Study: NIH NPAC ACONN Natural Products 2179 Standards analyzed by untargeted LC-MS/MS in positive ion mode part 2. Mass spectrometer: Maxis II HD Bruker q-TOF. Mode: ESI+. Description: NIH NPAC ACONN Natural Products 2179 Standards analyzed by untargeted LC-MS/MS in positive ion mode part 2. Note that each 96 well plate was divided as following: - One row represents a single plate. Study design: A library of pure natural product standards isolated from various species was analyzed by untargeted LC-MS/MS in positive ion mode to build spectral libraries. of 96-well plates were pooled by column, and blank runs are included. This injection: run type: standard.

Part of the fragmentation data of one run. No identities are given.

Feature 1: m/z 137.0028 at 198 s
strong (>30%): 86.9929 95.0093 95.9986 104.0141
medium (5-30%): 77.9894 86.0032 97.0045 100.0019 116.0048 125.0134
weak (<5%): 78.0123 102.9544 107.9895 111.0082

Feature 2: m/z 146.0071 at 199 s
strong (>30%): 95.0101
medium (5-30%): 70.9575 72.9366 73.9373 77.9867 85.9822 86.0044 86.9917 90.9482 95.9986 100.9430 104.0139 116.9093 116.9792 118.9250 123.9912 134.9201 136.9240

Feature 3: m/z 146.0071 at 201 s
strong (>30%): 90.9473 95.0090
medium (5-30%): 70.9567 72.9365 76.9967 86.0026 86.9924 96.0001 98.9671 104.0143 106.9786 108.9510 116.0078 116.9083 116.9753 134.9190 135.9215 138.9162

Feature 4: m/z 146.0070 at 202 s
strong (>30%): 86.0033 90.9481 95.0100 134.9218
medium (5-30%): 72.9337 77.9858 86.1072 86.9915 96.0009 104.0004 104.0143 108.9576 108.9937 115.9844 116.9062 118.9449 135.9222 136.9132

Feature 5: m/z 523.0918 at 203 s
strong (>30%): 385.0746 445.0790 463.0899
medium (5-30%): 145.1015 283.0556 297.0222 323.0446 331.0255 341.0480 366.2089 367.0643 368.0627 381.0443 384.2207 386.0788 446.0815 463.0384 464.0965

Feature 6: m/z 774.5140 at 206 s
strong (>30%): 301.2166 361.2376
medium (5-30%): 255.2131 259.1700 283.2066 302.2190 319.2265 362.2415 396.2755
weak (<5%): 273.2233 284.2102 397.2783

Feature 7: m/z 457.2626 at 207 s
strong (>30%): 301.2170
medium (5-30%): 79.0210 241.1606 255.2117 259.1696 273.2235 283.2045 302.2188 319.2285 361.2397
weak (<5%): 93.0697 95.0854 105.0695 119.0849 143.0850 145.1005 185.1316 201.1264

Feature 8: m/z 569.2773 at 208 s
strong (>30%): 311.1664
medium (5-30%): 157.1027 171.0821 173.0974 195.1154 199.1136 207.1147 211.1152 223.1110 237.1242 251.1090 265.1242 265.1592 283.1706 293.1558 312.1685 329.1757 431.2430

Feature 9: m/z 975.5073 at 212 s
strong (>30%): 311.1646
medium (5-30%): 211.1118 223.1121 265.1592 267.1382 293.1538 295.1704 312.1674 313.1790 329.1738 385.2013 403.2130
weak (<5%): 195.1168 237.1292 275.1420 281.1530 283.1692 373.2027

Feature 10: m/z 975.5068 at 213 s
strong (>30%): 293.1553 311.1647
medium (5-30%): 107.0853 161.0977 223.1164 249.1294 253.1216 263.1406 265.1597 275.1452 295.1717 312.1679 313.1826 329.1747 385.2000 395.2209 403.2125 429.2317

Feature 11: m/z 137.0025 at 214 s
strong (>30%): 86.9928 95.0089 95.9994
medium (5-30%): 77.9873 86.0026 86.9761 104.0147 125.0089
weak (<5%): 86.9602 97.0078 105.0141 107.9910 109.0053 116.0032

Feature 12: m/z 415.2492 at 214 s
strong (>30%): 119.0858 295.1672 313.1829 415.2470
medium (5-30%): 79.0190 105.0699 107.0869 120.0901 121.0640 131.0872 161.0960 171.0768 209.0936 211.1107 225.1268 227.1436 243.1375 267.1768

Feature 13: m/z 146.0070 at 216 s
strong (>30%): 86.9948 95.0068 95.9973 101.9456 104.0136 125.0150 134.9185 135.9233
medium (5-30%): 71.9288 72.9367 77.9475 87.9784 103.0569 104.0556 106.9805 108.9597 113.0213 116.0069

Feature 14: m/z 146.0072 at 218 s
strong (>30%): 71.9277 86.9941 90.9458 95.0081 95.9990 104.0143 134.9196 136.9158
medium (5-30%): 70.9422 72.9366 87.9613 103.0529 115.0572 116.9102 125.0102 135.9231 136.9431 143.9824

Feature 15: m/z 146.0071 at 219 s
strong (>30%): 77.9886 90.9492 95.0096 104.0149 116.9115 134.9228 136.9150
medium (5-30%): 71.9586 77.0000 86.0023 86.9924 87.9960 97.0047 107.0038 108.9584 116.0070 118.9115 126.9581

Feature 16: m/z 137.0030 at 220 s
strong (>30%): 86.9929 95.0093 95.9989 104.0141
medium (5-30%): 77.9886 86.0038 86.9796 87.9974 102.9519 111.0048 116.0055 119.8813
weak (<5%): 87.0513 87.9198 108.0100 108.9987 119.9186 125.0117

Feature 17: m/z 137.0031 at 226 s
strong (>30%): 86.0049 86.9929 95.0096 95.9998 104.0152
medium (5-30%): 78.9837 87.9978 109.0265 116.0055 116.1293 125.0089
weak (<5%): 77.9804 87.9336 97.0114 99.0053 100.9836 107.0001 109.9849

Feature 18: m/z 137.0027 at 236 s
strong (>30%): 86.0026 86.9918 95.0100 95.9990 104.0112
medium (5-30%): 74.0136 77.9506 80.0061 88.9903 98.0022 102.0002 102.9533 109.9831 116.0070 117.9991

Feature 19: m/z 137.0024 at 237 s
strong (>30%): 77.9869 86.0032 86.9915 95.0083 95.9982 104.0143
medium (5-30%): 69.9908 72.9376 76.9979 78.0131 87.9969 97.0024 100.0050 102.0013 105.0098 106.9968 112.0112 116.0075

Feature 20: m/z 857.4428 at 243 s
strong (>30%): 163.0397 429.2296
medium (5-30%): 187.1493 189.1623 430.2330 857.4428
weak (<5%): 149.1326 164.0426 205.1602 297.0757 369.2018 485.2227

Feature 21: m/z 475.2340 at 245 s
strong (>30%): 137.0607 137.1319 177.0162 187.1536 205.1577 277.1796 383.1859
medium (5-30%): 133.1024 145.0996 163.1106 181.1236 209.0492 221.1878 229.0525 241.0589 278.1854 384.1941 473.1562

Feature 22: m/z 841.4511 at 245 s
strong (>30%): 269.0815 297.0769 503.2452 841.4535
medium (5-30%): 121.1014 149.1311 187.1493 189.1657 191.1806 270.0853 298.0775 325.0728 475.2460 487.2490 504.2458 693.4149 694.4178 753.4370

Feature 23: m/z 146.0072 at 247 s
strong (>30%): 86.0027 86.9918 88.9687 90.9473 95.0106 95.9986 104.0149 125.0094
medium (5-30%): 74.9528 87.0844 87.9984 88.9147 89.9444 116.0070 116.9118 118.9072 118.9595 120.9673

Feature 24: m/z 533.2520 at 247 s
strong (>30%): 533.2551
medium (5-30%): 149.0969 229.0853 263.1444 267.0984 287.1414 331.1310 332.1355 349.1390 431.1839 432.1917 433.2061
weak (<5%): 156.0970 193.1053 197.0910 212.1203 215.0859 449.2027

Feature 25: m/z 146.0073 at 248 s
strong (>30%): 95.0087 95.9997 104.0152
medium (5-30%): 69.9297 72.9380 78.0137 86.0044 90.9410 95.0473 95.9770 97.0015 107.9620 115.9837 116.0041 116.9093 123.9927 128.9529 134.9203

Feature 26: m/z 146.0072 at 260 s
strong (>30%): 90.9480 95.0102 95.1130 95.9978 134.9162
medium (5-30%): 71.9279 72.9353 76.9984 77.9897 85.9417 92.9858 106.9238 108.9489 116.0057

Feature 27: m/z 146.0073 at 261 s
strong (>30%): 86.9943 95.0090 95.9993
medium (5-30%): 86.0035 87.9891 88.9687 93.9462 94.9484 104.0162 107.0042 116.9089 136.9192

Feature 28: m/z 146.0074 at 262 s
strong (>30%): 77.9891 92.9499 96.0041 115.9827 116.9114 125.0088
medium (5-30%): 73.9347 86.9925 95.0118 134.9197 135.9371 137.9179

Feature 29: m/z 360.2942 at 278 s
strong (>30%): 79.0204 282.2799
medium (5-30%): 100.0747 105.0326 107.0843 128.1069 135.1180 137.1296 142.1608 155.9554 158.9352 181.1563 247.2395 265.2521 282.8705 283.2802 299.8918 300.8817

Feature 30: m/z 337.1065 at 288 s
strong (>30%): 76.9382 122.9414 134.9332 156.9096 161.1024 168.8695 170.9643 183.8899 186.8839 242.1560 249.1262 290.8951 295.8730 308.8631 326.9157

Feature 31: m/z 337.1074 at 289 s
strong (>30%): 337.1050
medium (5-30%): 79.0155 102.9679 122.9376 154.9694 172.9828 182.9426 218.9050 218.9350 232.9655 234.9110 258.9226 272.8714 278.1890 279.9119 293.0080 296.1533 321.3150

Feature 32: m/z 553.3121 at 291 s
strong (>30%): 251.0481 307.1109 363.1726 419.2373
medium (5-30%): 79.0205 252.0510 269.0580 308.1179 363.1196 364.1779 420.2382 475.3008 476.2970
weak (<5%): 175.0141 225.0417 355.0697

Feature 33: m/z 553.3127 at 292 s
strong (>30%): 251.0469 307.1088 363.1736 419.2380 475.3008
medium (5-30%): 79.0197 252.0512 308.1140 364.1774 420.2400 537.3976
weak (<5%): 153.0658 161.1289 223.0653 269.0578 286.0182 419.1771 476.2986

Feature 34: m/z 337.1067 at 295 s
strong (>30%): 337.1099
medium (5-30%): 74.1015 105.0584 134.9903 141.0070 142.0873 149.0074 154.9673 155.0052 159.0027 170.9808 192.0803 229.1551 237.2218 250.0551 258.9622 272.8812 296.9100

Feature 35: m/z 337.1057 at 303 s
strong (>30%): 337.1026
medium (5-30%): 79.0519 81.0671 108.9798 111.0879 112.9645 121.0996 133.0919 152.9507 182.9414 191.0109 198.9607 228.1312 259.1647 290.8907 295.8623

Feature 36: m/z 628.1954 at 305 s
strong (>30%): 91.0574 223.0640 225.0432 285.0105 299.0621 355.0703 371.1018
medium (5-30%): 73.0460 167.0551 226.0428 281.0525 283.0305 300.0628 303.0216 356.0699 357.0696 359.0295 429.0921

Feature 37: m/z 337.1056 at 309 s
strong (>30%): 134.0964 337.1059
medium (5-30%): 117.0709 128.1469 149.0651 154.8833 198.9622 209.8834 217.1141 236.1450 266.1929 268.2631 269.1342 274.9695 279.0881 290.8441 321.2939 326.9106

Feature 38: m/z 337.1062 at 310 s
strong (>30%): 134.0954 266.1858 337.1061
medium (5-30%): 96.9907 107.0645 120.0802 120.9134 134.0190 149.1278 155.0604 163.0079 169.9846 214.8711 220.1031 237.1417 267.2088 268.3005 315.3244

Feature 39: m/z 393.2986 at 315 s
strong (>30%): 393.2929
medium (5-30%): 105.0337 118.9500 118.9677 121.0666 122.9367 130.0445 137.1215 149.0990 154.9466 201.1272 220.8916 243.0333 294.1592 313.3301 322.2536 378.9986

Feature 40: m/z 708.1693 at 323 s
strong (>30%): 708.1713
weak (<5%): 73.0460 91.0567 93.0572 111.0827 184.8905 206.1632 223.0365 286.0095 287.0122 289.0108 299.0582 302.0672 311.3002 365.1343 411.2376 520.4830 596.1199

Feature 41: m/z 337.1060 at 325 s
strong (>30%): 337.1086
medium (5-30%): 71.0846 97.0725 97.0998 101.0060 107.0705 111.9288 137.0085 139.1128 142.1194 152.9509 154.9441 160.9982 184.8866 201.9437 252.9673 296.1568 303.2967

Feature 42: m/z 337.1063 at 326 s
strong (>30%): 337.1067
medium (5-30%): 86.0580 95.0854 121.1010 149.8388 153.1244 154.9458 155.9840 170.9606 181.1947 184.8945 212.9510 235.0238 252.1761 265.1157 272.8816 308.8047 326.9104

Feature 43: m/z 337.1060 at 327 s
strong (>30%): 153.9931 337.1032
medium (5-30%): 72.0814 81.0756 91.9831 122.9441 135.1151 153.0162 154.9441 212.9510 219.2187 221.1157 221.2296 232.9794 251.2637 258.9692 293.0351 295.8663

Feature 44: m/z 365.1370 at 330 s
strong (>30%): 365.1336
medium (5-30%): 127.9360 272.8848 292.8861 300.8821
weak (<5%): 115.0654 138.0921 147.9653 153.9591 154.9525 156.9002 214.8922 224.1022 242.9246 251.1141 280.1045 290.8867

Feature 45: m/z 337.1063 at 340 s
strong (>30%): 337.1076
medium (5-30%): 81.0689 83.0838 107.0876 154.9680 157.1414 162.9534 192.0409 219.1379 279.1548
weak (<5%): 112.1133 114.0705 121.0991 171.0335 212.9500 320.1163

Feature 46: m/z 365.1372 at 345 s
strong (>30%): 365.1377
medium (5-30%): 79.0522 152.0824 152.9245 153.1318 160.9947 180.1143 204.0896 208.0765 237.0220 256.8977 272.8817 277.0237 300.8764 304.8747 324.3722 341.7425
weak (<5%): 290.8901

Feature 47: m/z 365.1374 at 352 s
strong (>30%): 365.1355
medium (5-30%): 105.0045 155.9557 175.1157 243.0906 272.8915 300.8800 303.1326
weak (<5%): 105.0330 139.9269 168.9404 178.9812 196.0021 243.8802 307.2796 308.0147 308.2357 318.8655

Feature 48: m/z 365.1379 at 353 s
strong (>30%): 365.1385
medium (5-30%): 137.9264 141.9190 172.9323 180.0743 187.9322 234.1545 259.1326 272.8541 290.9009 300.8806 318.8923
weak (<5%): 152.0572 179.9730 198.0161 205.0742 283.8690 284.8680

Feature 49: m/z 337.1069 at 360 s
strong (>30%): 337.1067
medium (5-30%): 79.0199 109.0647 111.0049 113.0603 148.9919 153.9942 157.0387 170.9656 212.9641 216.9625 258.9626 276.0899
weak (<5%): 126.9324 152.9527 204.8327 266.0913 296.3185

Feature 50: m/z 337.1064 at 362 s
strong (>30%): 337.1054
medium (5-30%): 91.0517 93.9551 118.9701 134.0768 136.9914 155.9906 157.0734 169.0145 172.9669 180.9471 192.9796 198.9420 212.9552 220.0291 236.9991 302.9145 306.8792

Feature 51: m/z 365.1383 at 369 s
strong (>30%): 365.1393
medium (5-30%): 143.9209 154.9463 207.0176 215.9086 243.1057 252.8798 276.8760 282.8680 300.8764 342.0084
weak (<5%): 156.9511 166.9379 178.0954 256.8996 296.9246 297.1186 322.9705

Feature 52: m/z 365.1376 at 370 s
strong (>30%): 365.1373
medium (5-30%): 154.9564 156.9987 207.0732 209.8438 272.8831 282.8687 300.8788
weak (<5%): 155.9519 174.9608 181.8369 194.8446 213.8886 226.9135 275.9209 281.8972 290.8907 301.8781

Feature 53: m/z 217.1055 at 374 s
strong (>30%): 217.1054
medium (5-30%): 94.9444 114.8993 136.0765 146.9158 148.9360 153.9402 175.1495 201.0745
weak (<5%): 92.9478 142.9177 176.9072

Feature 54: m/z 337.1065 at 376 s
strong (>30%): 180.9531 337.1032
medium (5-30%): 75.9437 139.9130 152.9514 154.9470 154.9702 155.9892 157.9596 168.9944 170.9691 171.9677 197.9730 199.9627 212.9566 229.0615 273.1443 297.3375

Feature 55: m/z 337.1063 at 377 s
strong (>30%): 337.1079
medium (5-30%): 82.9422 122.9422 124.9351 139.1269 142.9969 147.1232 149.0649 152.9561 154.9734 171.9126 178.0984 180.9475 180.9657 212.9571 218.8769 227.0500 313.0774

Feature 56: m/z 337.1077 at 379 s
strong (>30%): 337.1028
medium (5-30%): 79.0234 105.9553 109.0990 122.9415 130.1582 142.0889 146.9979 152.9481 154.9686 170.9619 200.9551 214.9694 229.0037 232.9850 258.9692 269.1012 323.0663

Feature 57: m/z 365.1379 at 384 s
strong (>30%): 365.1372
medium (5-30%): 172.9565 272.8851 282.8675 290.9073 300.8778 301.8787
weak (<5%): 79.0124 80.9465 147.1130 155.9579 157.9510 171.1258 271.9302 291.8885 307.1896 318.8917 324.3584

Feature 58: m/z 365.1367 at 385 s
strong (>30%): 365.1346
medium (5-30%): 144.9568 169.0019 199.0583 228.8506 243.1014 290.8952 300.8730 304.8713
weak (<5%): 208.8789 212.8586 212.9787 217.0765 226.8800 254.8703 272.8584 291.8904 301.8800

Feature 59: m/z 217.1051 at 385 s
strong (>30%): 217.1060
medium (5-30%): 80.9474 104.9305 112.9128 129.0442 147.9751 168.9336 176.9521 179.8965
weak (<5%): 137.9244

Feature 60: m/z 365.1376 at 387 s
strong (>30%): 365.1391
medium (5-30%): 148.9595 153.9597 155.9605 174.9533 209.9502 243.0839 282.8605
weak (<5%): 73.0266 140.9535 145.0132 151.0060 159.9444 195.1005 233.0669 262.8608 319.1819 328.1476

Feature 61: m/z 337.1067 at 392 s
strong (>30%): 337.1075
medium (5-30%): 90.9155 107.0717 117.9735 132.9897 152.9508 153.9467 153.9921 154.9666 155.9913 172.9612 190.9977 197.9644 198.9454 199.1148 296.3314 307.3608 319.1393

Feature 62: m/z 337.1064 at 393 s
strong (>30%): 258.9591 337.1051
medium (5-30%): 125.0862 126.9637 147.9246 148.9563 152.9533 154.9679 155.9535 164.9642 170.9648 174.9930 182.9403 184.9823 190.9895 198.9471 230.9712 299.1184

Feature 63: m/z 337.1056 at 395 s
strong (>30%): 154.9666 337.1063
medium (5-30%): 82.0714 107.0823 152.9512 154.9483 156.9732 163.9923 164.9444 164.9608 170.9632 172.9881 181.0057 181.0423 191.9957 230.1395 254.0199 268.9995

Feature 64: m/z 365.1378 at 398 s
strong (>30%): 365.1353
medium (5-30%): 134.0010 142.9453 153.1415 169.9512 185.0224 231.8926 243.0988 291.1948 300.8757
weak (<5%): 150.1182 171.9144 217.0815 222.8492 236.8757 283.1972 301.8685 318.8526

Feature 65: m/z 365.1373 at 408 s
strong (>30%): 365.1399
medium (5-30%): 93.9738 105.0356 128.9334 195.0925 211.8241 282.8662 290.8951 293.2150 300.8788 304.8819
weak (<5%): 140.9261 163.0026 254.8705 262.8643 277.1231 301.2399 342.0109

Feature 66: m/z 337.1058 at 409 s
strong (>30%): 337.1066
medium (5-30%): 93.0679 116.9843 153.9691 177.9874 198.9529 203.9828 252.1087 268.9907 272.9509 276.9896
weak (<5%): 229.9503 230.9600

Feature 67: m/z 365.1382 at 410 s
strong (>30%): 365.1376
medium (5-30%): 139.9243 162.9994 171.9135 192.0762 300.8753
weak (<5%): 90.9769 105.0231 117.9613 153.9397 155.9453 160.8420 161.0222 212.8671 243.1106 272.8837 318.8947 318.9801

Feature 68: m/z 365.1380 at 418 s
strong (>30%): 365.1350
medium (5-30%): 140.1140 156.1382 158.9604 162.9992 218.8846 243.1071 256.8957 272.8861 288.3112 300.8768 318.8903
weak (<5%): 122.9209 157.9435 158.9413 178.8568 277.1722 294.8860

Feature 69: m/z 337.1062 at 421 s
strong (>30%): 337.1058
medium (5-30%): 80.0263 92.9432 107.9697 128.9876 132.9891 133.9490 142.0833 145.0212 152.9521 155.9893 192.1728 212.9661 232.9704 240.8992 258.2724 268.9645 272.8750

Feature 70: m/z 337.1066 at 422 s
strong (>30%): 337.1046
medium (5-30%): 90.9755 152.9528 155.9989 170.9642 172.9854 188.1461 198.9646 200.9539 239.0573 258.9612 269.0002
weak (<5%): 142.9799 191.9016

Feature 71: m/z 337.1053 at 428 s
strong (>30%): 337.1046
medium (5-30%): 100.0225 130.9998 132.9864 153.9866 154.9633 165.9813 170.9570 180.9498 185.9337 191.0052 198.9617 199.9505 212.9518 241.1646 258.9593 276.9516 296.3418

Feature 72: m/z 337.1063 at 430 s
strong (>30%): 337.1039
medium (5-30%): 102.1302 122.9410 148.9340 152.9534 154.9435 154.9642 159.0822 184.8705 196.0091 258.9563
weak (<5%): 134.9990 170.9637 184.1676 230.9634 296.3277

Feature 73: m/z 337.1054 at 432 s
strong (>30%): 337.1025
medium (5-30%): 103.9145 148.9013 154.9651 155.9599 165.9467 170.9575 182.9783 191.1539 198.9499 200.9527 211.0373 235.1230 277.1310
weak (<5%): 109.9365 159.0246 197.0067 297.2177

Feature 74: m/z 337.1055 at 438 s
strong (>30%): 337.1063
medium (5-30%): 110.9614 152.9525 207.1318 255.0932 313.9411 332.1755
weak (<5%): 79.0194 132.9839 154.9620 189.0193 213.0391 260.9791 294.9875
